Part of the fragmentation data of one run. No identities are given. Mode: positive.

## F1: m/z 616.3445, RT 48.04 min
peaks <- data.frame(Mz = c(348.1713, 314.2762, 313.2727, 257.2469, 220.0366, 188.0914, 109.1012, 95.0858, 83.0859, 81.0704, 57.0706),
  i = c(3, 13, 100, 5, 28, 6, 4, 7, 5, 6, 3))

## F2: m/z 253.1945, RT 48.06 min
peaks <- data.frame(Mz = c(253.1946, 225.1272, 209.1112, 200.1061, 197.1321, 197.1172, 191.1008, 189.0850, 184.1200, 183.1166, 182.0954, 109.1014, 95.0859, 83.0861, 81.0704, 69.0705, 57.0707, 56.9656),
  i = c(46, 6, 25, 47, 14, 6, 37, 7, 13, 100, 8, 6, 11, 6, 8, 6, 7, 22))

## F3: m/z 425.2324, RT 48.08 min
peaks <- data.frame(Mz = c(227.1790, 223.1478, 211.1478, 209.1323, 197.1322, 183.1165, 171.1165, 169.1008, 159.1166, 133.0647, 107.0857, 107.0493, 105.0701, 95.0860, 93.0703, 91.0546, 81.0704, 79.0548),
  i = c(48, 46, 49, 43, 51, 52, 66, 41, 45, 54, 59, 41, 92, 48, 49, 67, 100, 66))

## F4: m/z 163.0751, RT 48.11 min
peaks <- data.frame(Mz = c(163.0751, 145.0645, 123.0403, 119.0542, 118.0350, 107.0857, 107.0705, 106.0371, 105.0337, 100.0247, 89.0602, 83.0860, 82.0143, 73.0290, 57.0706),
  i = c(37, 4, 20, 3, 6, 3, 6, 4, 65, 100, 31, 6, 70, 4, 14))

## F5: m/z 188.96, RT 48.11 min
peaks <- data.frame(Mz = c(149.0231, 147.9308, 147.0500, 106.9047),
  i = c(35, 100, 5, 98))

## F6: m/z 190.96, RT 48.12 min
peaks <- data.frame(Mz = c(190.9569, 150.0264, 149.9305, 149.0232, 128.0192, 110.0089, 108.9044, 106.9048, 59.0499),
  i = c(3, 8, 94, 63, 20, 13, 100, 3, 9))

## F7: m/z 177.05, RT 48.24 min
peaks <- data.frame(Mz = c(150.0265, 149.0231, 135.1014, 117.0911, 89.0601, 73.0654, 59.0499),
  i = c(6, 100, 6, 3, 10, 22, 5))

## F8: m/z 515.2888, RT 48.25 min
peaks <- data.frame(Mz = c(498.2819, 497.2780, 399.2050, 382.1969, 381.1938, 363.1830, 355.2145, 337.2038, 319.1930, 214.0746, 209.0692, 192.0619, 191.0587, 173.0482, 165.0431, 147.0325, 129.0222, 103.0069),
  i = c(3, 16, 16, 4, 27, 15, 4, 9, 3, 4, 6, 4, 100, 45, 4, 20, 4, 3))

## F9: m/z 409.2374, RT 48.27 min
peaks <- data.frame(Mz = c(241.1581, 237.1634, 225.1636, 223.1478, 211.1480, 209.1322, 184.0730, 183.1167, 171.1166, 133.0646, 117.0700, 107.0493, 105.0701, 95.0859, 93.0703, 91.0546, 81.0704, 79.0548),
  i = c(60, 55, 58, 59, 58, 63, 62, 74, 84, 52, 63, 60, 85, 61, 61, 100, 61, 61))

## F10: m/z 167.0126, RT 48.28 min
peaks <- data.frame(Mz = c(149.0957, 146.0860, 143.9966, 125.9862, 124.0869, 121.1012, 120.9808, 111.0207, 110.0576, 107.0857, 105.0387, 102.9896, 102.9705, 102.0222, 93.9844, 84.9601, 84.0118, 73.0654),
  i = c(4, 18, 4, 17, 10, 4, 6, 13, 5, 4, 3, 7, 30, 10, 8, 100, 7, 4))

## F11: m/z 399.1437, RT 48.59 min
peaks <- data.frame(Mz = c(368.1202, 367.1166, 358.2054, 357.2038, 355.1531, 339.1920, 339.1218, 298.0424, 297.0387, 296.2942, 285.0751, 199.0726, 111.0442, 95.0858, 83.0860, 81.0704, 69.0705, 57.0706),
  i = c(10, 57, 5, 12, 19, 12, 7, 15, 100, 5, 15, 4, 4, 7, 5, 7, 4, 5))

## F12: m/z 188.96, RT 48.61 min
peaks <- data.frame(Mz = c(149.0231, 147.9309, 147.0500, 106.9048),
  i = c(40, 97, 4, 100))

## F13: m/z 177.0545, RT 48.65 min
peaks <- data.frame(Mz = c(150.0264, 149.0231, 135.1014, 117.0911, 89.0601, 73.0654, 59.0499),
  i = c(7, 100, 7, 3, 12, 28, 5))

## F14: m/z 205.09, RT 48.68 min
peaks <- data.frame(Mz = c(177.0787, 163.0274, 150.0263, 149.0230, 145.0169, 119.0015, 100.9912, 87.0445, 57.0706),
  i = c(5, 16, 6, 100, 12, 6, 3, 6, 7))

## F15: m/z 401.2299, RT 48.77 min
peaks <- data.frame(Mz = c(401.2291, 370.2364, 368.1193, 342.2112, 341.2077, 340.1955, 324.2005, 323.1970, 311.2190, 310.2158, 298.0423, 282.2787, 270.1928, 269.1895, 241.1948, 199.1115, 95.0859, 81.0704),
  i = c(100, 2, 3, 5, 32, 4, 8, 42, 11, 25, 4, 2, 7, 19, 5, 5, 3, 4))

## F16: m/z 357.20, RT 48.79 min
peaks <- data.frame(Mz = c(357.2024, 341.0926, 290.1169, 275.0935, 269.1895, 249.1844, 247.0989, 209.0706, 161.0958, 115.0391, 109.0649, 95.0859, 87.0445, 81.0704),
  i = c(49, 3, 100, 16, 4, 4, 3, 15, 5, 4, 11, 4, 4, 4))

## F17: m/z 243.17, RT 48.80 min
peaks <- data.frame(Mz = c(243.1739, 221.0692, 203.0760, 203.0591, 191.1791, 187.1114, 179.9903, 175.0812, 175.0640, 174.0991, 173.0958, 151.1479, 149.1323, 123.1168, 109.1013, 95.0858, 84.9601, 81.0704),
  i = c(88, 5, 54, 17, 8, 10, 4, 10, 8, 11, 100, 4, 4, 4, 5, 9, 5, 4))

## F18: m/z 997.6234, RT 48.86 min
peaks <- data.frame(Mz = c(520.3392, 502.3285, 185.0766, 184.0730, 104.1072, 86.0969),
  i = c(13, 12, 3, 100, 75, 8))

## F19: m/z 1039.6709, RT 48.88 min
peaks <- data.frame(Mz = c(520.3390, 502.3286, 185.0765, 184.0731, 104.1072, 86.0969),
  i = c(16, 11, 3, 100, 78, 9))

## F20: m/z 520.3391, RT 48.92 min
peaks <- data.frame(Mz = c(520.3384, 185.0763, 184.0729, 124.9997, 104.1072, 86.0968, 60.0815),
  i = c(4, 4, 100, 3, 71, 11, 3))

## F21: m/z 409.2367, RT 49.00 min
peaks <- data.frame(Mz = c(301.1792, 285.1844, 269.1894, 267.1737, 225.1633, 223.1479, 211.1478, 171.1166, 169.1008, 133.0647, 117.0700, 107.0494, 105.0701, 95.0858, 93.0702, 91.0546, 81.0704, 69.0705),
  i = c(68, 67, 75, 62, 78, 81, 73, 84, 59, 75, 92, 79, 96, 69, 64, 100, 75, 78))

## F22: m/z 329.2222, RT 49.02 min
peaks <- data.frame(Mz = c(270.1926, 269.1893, 227.1426, 213.1270, 199.1114),
  i = c(18, 100, 4, 3, 11))

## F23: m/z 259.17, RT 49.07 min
peaks <- data.frame(Mz = c(259.1688, 241.1581, 237.0642, 219.0536, 214.0747, 212.0647, 209.0693, 203.1064, 203.0592, 191.0587, 190.0940, 189.0907, 188.0785, 187.0751, 173.0483, 172.9520, 154.9414, 147.0326),
  i = c(21, 4, 3, 60, 3, 5, 4, 4, 3, 58, 10, 100, 19, 8, 24, 4, 5, 12))

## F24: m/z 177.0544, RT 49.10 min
peaks <- data.frame(Mz = c(150.0264, 149.0231, 135.1014, 117.0911, 89.0601, 73.0654, 59.0499),
  i = c(7, 100, 8, 5, 15, 32, 5))

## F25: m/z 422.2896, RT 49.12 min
peaks <- data.frame(Mz = c(359.2203, 300.2032, 299.1998, 281.1894, 81.0704),
  i = c(4, 20, 100, 7, 3))

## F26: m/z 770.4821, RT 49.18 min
peaks <- data.frame(Mz = c(360.2238, 359.2204, 300.2033, 299.2000, 281.1895),
  i = c(3, 22, 15, 100, 6))

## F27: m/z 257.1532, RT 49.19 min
peaks <- data.frame(Mz = c(257.1532, 201.0908, 188.0784, 187.0751),
  i = c(10, 5, 11, 100))

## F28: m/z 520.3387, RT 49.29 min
peaks <- data.frame(Mz = c(185.0763, 184.0730, 124.9997, 104.1072, 86.0968, 60.0815),
  i = c(3, 100, 3, 68, 11, 3))

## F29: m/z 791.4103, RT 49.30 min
peaks <- data.frame(Mz = c(416.1910, 415.1879, 359.2210, 300.2035, 299.1998, 293.2106, 269.1894, 209.0443, 184.0730, 104.1072, 86.0968, 81.0704, 59.0499),
  i = c(9, 59, 8, 9, 33, 6, 7, 4, 100, 6, 7, 5, 17))

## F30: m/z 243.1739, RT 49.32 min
peaks <- data.frame(Mz = c(243.1738, 225.1635, 225.1270, 203.0760, 203.0590, 201.1267, 189.0849, 187.1114, 180.0798, 175.0813, 175.0639, 174.0991, 173.0958, 173.0594, 109.1013, 95.0859, 84.9601, 81.0703),
  i = c(95, 5, 5, 53, 14, 4, 12, 10, 9, 10, 7, 9, 100, 11, 4, 7, 4, 4))

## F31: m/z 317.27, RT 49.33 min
peaks <- data.frame(Mz = c(286.1876, 285.1842, 243.1375, 229.1218, 216.1095, 215.1062, 173.0594),
  i = c(4, 18, 3, 8, 14, 100, 4))

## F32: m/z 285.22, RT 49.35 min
peaks <- data.frame(Mz = c(243.1374, 229.1218, 216.1094, 215.1062, 187.0749, 173.0594),
  i = c(3, 8, 14, 100, 4, 7))

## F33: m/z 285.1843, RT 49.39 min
peaks <- data.frame(Mz = c(285.1842, 229.1218, 216.1095, 215.1062, 187.0750, 173.0594),
  i = c(19, 9, 13, 100, 3, 6))

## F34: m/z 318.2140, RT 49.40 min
peaks <- data.frame(Mz = c(286.1875, 285.1841, 229.1217, 216.1093, 215.1061, 173.0594),
  i = c(7, 17, 8, 27, 100, 5))

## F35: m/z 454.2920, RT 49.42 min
peaks <- data.frame(Mz = c(314.2765, 313.2730, 269.1356, 257.2472, 123.1170, 109.1014, 97.1015, 95.0859, 85.1017, 83.0860, 81.0704, 71.0862, 69.0705, 67.0549, 57.0707),
  i = c(18, 100, 4, 6, 4, 8, 4, 14, 4, 7, 11, 6, 5, 5, 6))

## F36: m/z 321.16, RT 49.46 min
peaks <- data.frame(Mz = c(303.1505, 267.1738, 244.1773, 243.2093, 243.1739, 233.0724, 215.1428, 187.1115, 174.0992, 173.0959),
  i = c(6, 3, 17, 4, 100, 6, 14, 3, 5, 44))

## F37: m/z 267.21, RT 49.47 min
peaks <- data.frame(Mz = c(267.2102, 253.1582, 225.1633, 225.1270, 211.1477, 211.1114, 199.1114, 198.0991, 197.1322, 197.0958, 191.0589, 190.0642, 183.1166, 169.1010, 157.1009, 98.9845, 69.0705),
  i = c(16, 8, 5, 6, 6, 18, 5, 14, 7, 100, 4, 4, 4, 4, 4, 6, 4))

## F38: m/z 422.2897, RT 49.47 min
peaks <- data.frame(Mz = c(359.2206, 300.2034, 299.2001, 281.1895, 180.0652, 118.0652, 109.1014, 95.0859, 81.0704),
  i = c(4, 18, 100, 6, 20, 5, 4, 3, 5))

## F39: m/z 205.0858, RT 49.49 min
peaks <- data.frame(Mz = c(187.1113, 163.0751, 163.0276, 159.1164, 150.0264, 149.0231, 145.0170, 109.1013, 87.0445, 57.0706),
  i = c(4, 13, 7, 3, 6, 100, 6, 4, 6, 8))

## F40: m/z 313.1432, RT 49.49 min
peaks <- data.frame(Mz = c(269.1895, 267.1739, 225.1270, 173.1323, 149.0231, 119.0856, 92.0580, 91.0546),
  i = c(11, 7, 3, 4, 41, 3, 6, 100))

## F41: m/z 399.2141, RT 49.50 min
peaks <- data.frame(Mz = c(399.2134, 339.1917, 297.2975, 296.2940),
  i = c(49, 17, 11, 100))

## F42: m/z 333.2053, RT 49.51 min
peaks <- data.frame(Mz = c(317.1276, 315.1944, 302.1043, 285.1015, 284.1765, 269.1849, 269.1534, 268.1815, 267.1740, 254.1615, 253.1581, 215.1063, 150.0628, 149.0595),
  i = c(12, 4, 4, 7, 5, 18, 4, 100, 3, 7, 45, 16, 7, 34))

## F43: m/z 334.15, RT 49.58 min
peaks <- data.frame(Mz = c(317.1275, 302.1041, 286.1085, 285.1015, 284.1763, 270.1880, 269.1848, 269.1538, 268.1815, 267.1738, 254.1614, 253.1581, 239.1426, 216.1096, 215.1062, 209.0705, 150.0628, 149.0594),
  i = c(16, 5, 5, 11, 5, 4, 37, 4, 100, 3, 16, 49, 3, 4, 16, 3, 9, 10))

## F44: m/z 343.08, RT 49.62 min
peaks <- data.frame(Mz = c(312.0576, 311.0542, 283.2052, 283.0595, 240.2317, 123.1167, 95.0859, 81.0704),
  i = c(15, 100, 4, 4, 4, 3, 6, 8))

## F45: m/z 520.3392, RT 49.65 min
peaks <- data.frame(Mz = c(185.0764, 184.0730, 104.1072, 86.0969, 60.0815),
  i = c(3, 100, 62, 10, 3))

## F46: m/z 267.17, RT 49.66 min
peaks <- data.frame(Mz = c(267.1737, 253.1580, 239.1425, 226.1348, 225.1633, 225.1269, 211.1476, 211.1113, 197.1321, 197.0957, 183.1165, 169.1008, 98.9844),
  i = c(33, 100, 7, 11, 4, 3, 9, 6, 20, 15, 4, 4, 4))

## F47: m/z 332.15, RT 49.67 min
peaks <- data.frame(Mz = c(284.1763, 268.1814, 253.1580, 215.1062, 150.0626, 149.0594, 105.0336),
  i = c(4, 70, 30, 11, 8, 100, 6))

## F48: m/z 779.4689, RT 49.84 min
peaks <- data.frame(Mz = c(402.2328, 401.2293, 184.0730),
  i = c(14, 100, 31))

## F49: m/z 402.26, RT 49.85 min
peaks <- data.frame(Mz = c(384.2523, 302.1867, 283.2050, 266.1978, 265.1943, 242.1658, 227.1425, 223.1476, 209.1320, 196.1196, 195.1164, 181.1008),
  i = c(5, 32, 4, 5, 27, 42, 4, 5, 19, 11, 100, 6))

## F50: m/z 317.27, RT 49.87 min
peaks <- data.frame(Mz = c(286.1874, 285.1840, 243.1374, 229.1217, 216.1094, 215.1060, 173.0593, 109.1012, 97.1014, 95.0858, 83.0859, 81.0703, 69.0704),
  i = c(5, 22, 4, 8, 14, 100, 5, 4, 3, 6, 4, 6, 4))

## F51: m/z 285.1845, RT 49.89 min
peaks <- data.frame(Mz = c(285.1844, 243.1376, 229.1220, 216.1096, 215.1064, 187.0751, 173.0595),
  i = c(23, 4, 10, 12, 100, 3, 6))

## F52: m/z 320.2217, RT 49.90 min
peaks <- data.frame(Mz = c(285.1844, 258.1929, 257.1895, 243.1740, 217.1127, 216.1097, 214.1667, 213.1634),
  i = c(5, 14, 76, 7, 4, 3, 17, 100))

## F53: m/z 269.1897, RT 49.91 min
peaks <- data.frame(Mz = c(269.1894, 241.1582, 228.2319, 228.1487, 227.1426, 215.1429, 213.1270, 200.1147, 199.1114, 185.0958, 171.0802, 157.0646, 145.0645, 135.1014, 117.0911, 89.0601, 83.0860, 73.0654),
  i = c(100, 2, 2, 1, 9, 3, 13, 5, 37, 2, 5, 9, 1, 6, 1, 4, 1, 6))

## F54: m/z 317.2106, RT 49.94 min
peaks <- data.frame(Mz = c(286.1876, 285.1843, 243.1376, 229.1219, 216.1095, 215.1063, 173.0595, 95.0859, 81.0704),
  i = c(9, 21, 4, 8, 29, 100, 5, 4, 3))

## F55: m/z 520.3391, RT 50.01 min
peaks <- data.frame(Mz = c(185.0765, 184.0731, 104.1072, 86.0969),
  i = c(3, 100, 65, 10))

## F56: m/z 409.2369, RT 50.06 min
peaks <- data.frame(Mz = c(367.1870, 307.1664, 267.1738, 237.1634, 225.1634, 223.1478, 211.1477, 209.1322, 197.1322, 183.1166, 171.1166, 133.0647, 107.0494, 105.0701, 93.0702, 91.0546, 81.0704, 79.0548),
  i = c(67, 62, 62, 58, 65, 60, 59, 61, 69, 96, 94, 88, 91, 100, 65, 70, 60, 73))

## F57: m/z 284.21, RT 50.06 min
peaks <- data.frame(Mz = c(267.1738, 243.1376, 229.1219, 215.1063, 197.0958, 187.0750, 173.0595),
  i = c(5, 4, 11, 100, 3, 4, 6))

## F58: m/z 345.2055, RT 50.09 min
peaks <- data.frame(Mz = c(286.1878, 285.1844, 243.1376, 229.1220, 216.1097, 215.1063, 173.0595, 104.0709, 95.0859, 83.0860, 69.0705),
  i = c(4, 22, 5, 8, 11, 100, 4, 7, 4, 3, 3))

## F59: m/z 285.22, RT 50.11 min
peaks <- data.frame(Mz = c(267.1738, 257.1896, 243.1376, 229.1219, 216.1096, 215.1063, 197.0959, 187.0750, 173.0595, 171.0801),
  i = c(6, 3, 4, 10, 13, 100, 4, 4, 7, 3))

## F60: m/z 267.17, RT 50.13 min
peaks <- data.frame(Mz = c(267.1737, 253.1581, 239.1425, 226.1348, 225.1269, 211.1113, 197.1322, 197.0957, 98.9844),
  i = c(33, 100, 7, 6, 5, 7, 6, 12, 4))

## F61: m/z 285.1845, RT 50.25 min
peaks <- data.frame(Mz = c(285.1845, 267.2103, 267.1740, 257.1895, 243.1377, 230.1250, 229.1220, 225.1635, 225.1270, 216.1097, 215.1064, 211.1115, 205.1220, 197.0960, 187.1114, 187.0751, 173.0595, 171.0803),
  i = c(62, 9, 14, 7, 8, 4, 33, 4, 4, 14, 100, 5, 4, 4, 4, 4, 6, 4))

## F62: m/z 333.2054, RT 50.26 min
peaks <- data.frame(Mz = c(315.1945, 284.1764, 269.1849, 269.1534, 268.1815, 255.1738, 254.1615, 253.1581, 215.1063),
  i = c(3, 7, 19, 4, 100, 5, 7, 44, 17))

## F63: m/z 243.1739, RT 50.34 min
peaks <- data.frame(Mz = c(243.1740, 225.1635, 203.0760, 202.2074, 201.2041, 201.1271, 200.2006, 187.1115, 179.0000, 174.0992, 173.0959, 160.9895, 95.0859, 88.0761),
  i = c(87, 3, 11, 10, 93, 3, 18, 9, 4, 11, 100, 3, 4, 3))

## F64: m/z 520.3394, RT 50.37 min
peaks <- data.frame(Mz = c(185.0765, 184.0730, 124.9997, 104.1072, 86.0969, 60.0815),
  i = c(4, 100, 3, 68, 11, 3))

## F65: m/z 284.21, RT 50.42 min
peaks <- data.frame(Mz = c(284.2093, 267.2102, 267.1739, 257.1894, 243.1375, 229.1219, 225.1269, 215.1063, 213.1270, 211.1114, 187.1115, 173.0595, 147.0802, 123.1168, 95.0858),
  i = c(3, 4, 12, 6, 8, 35, 4, 100, 3, 4, 3, 3, 4, 3, 3))

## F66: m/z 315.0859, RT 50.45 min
peaks <- data.frame(Mz = c(284.0626, 283.0593, 270.1925, 269.1892, 173.1321, 91.0546),
  i = c(14, 100, 3, 12, 5, 5))

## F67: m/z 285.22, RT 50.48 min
peaks <- data.frame(Mz = c(285.2199, 267.2100, 267.1737, 257.1895, 243.1374, 230.1251, 229.1217, 225.1634, 225.1268, 216.1095, 215.1062, 211.1476, 211.1113, 197.1319, 197.0957, 187.0749, 173.0594, 95.0858),
  i = c(10, 10, 13, 6, 7, 5, 31, 3, 4, 14, 100, 4, 4, 3, 3, 3, 7, 3))

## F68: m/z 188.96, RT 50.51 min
peaks <- data.frame(Mz = c(188.9574, 149.0231, 147.9308, 106.9047),
  i = c(3, 23, 97, 100))

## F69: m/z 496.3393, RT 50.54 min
peaks <- data.frame(Mz = c(478.3289, 313.2730, 185.0765, 184.0731, 104.1072, 86.0969),
  i = c(3, 3, 4, 100, 69, 10))

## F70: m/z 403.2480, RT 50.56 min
peaks <- data.frame(Mz = c(303.1904, 302.1869, 258.1610, 253.1580, 243.1694, 242.1660, 241.1582, 227.1425, 195.1165, 189.0906, 95.0858),
  i = c(14, 73, 5, 7, 14, 100, 4, 6, 3, 7, 4))

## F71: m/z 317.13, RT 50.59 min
peaks <- data.frame(Mz = c(317.1277, 302.1043, 299.2000, 290.1169, 287.1999, 285.1012, 285.0653, 284.0630, 283.0598, 281.1895, 231.0648, 217.1219, 215.1064, 209.0707, 201.1270, 189.1271, 173.1322, 119.0856),
  i = c(14, 4, 11, 4, 9, 8, 29, 100, 9, 5, 10, 5, 18, 5, 5, 4, 6, 4))

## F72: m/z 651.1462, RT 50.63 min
peaks <- data.frame(Mz = c(357.2050, 338.0706, 337.0671, 284.0631, 283.0596, 269.1895, 189.0907, 184.0732, 81.0706),
  i = c(3, 11, 100, 5, 14, 4, 4, 9, 3))

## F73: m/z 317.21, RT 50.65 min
peaks <- data.frame(Mz = c(317.2104, 302.1043, 299.2000, 290.1169, 287.1999, 286.1084, 286.0679, 285.1008, 285.0652, 284.0630, 283.0597, 281.1895, 271.2058, 217.1221, 215.1063, 209.0706, 189.1271, 173.1322),
  i = c(8, 10, 13, 5, 11, 8, 10, 17, 100, 76, 13, 7, 5, 6, 14, 10, 6, 5))

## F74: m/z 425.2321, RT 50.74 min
peaks <- data.frame(Mz = c(407.2937, 229.1579, 227.1788, 171.1164, 157.1008, 149.0957, 133.0645, 119.0855, 109.1012, 107.0857, 107.0492, 105.0700, 95.0858, 93.0702, 83.0859, 81.0703, 79.0547, 69.0704),
  i = c(57, 45, 45, 42, 42, 45, 48, 42, 48, 46, 41, 51, 84, 40, 58, 100, 46, 77))

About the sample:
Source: Aspergillus wentii
Instrument: Q Exactive
Study: FAC-MS A terreus
Tags: FAC-MS
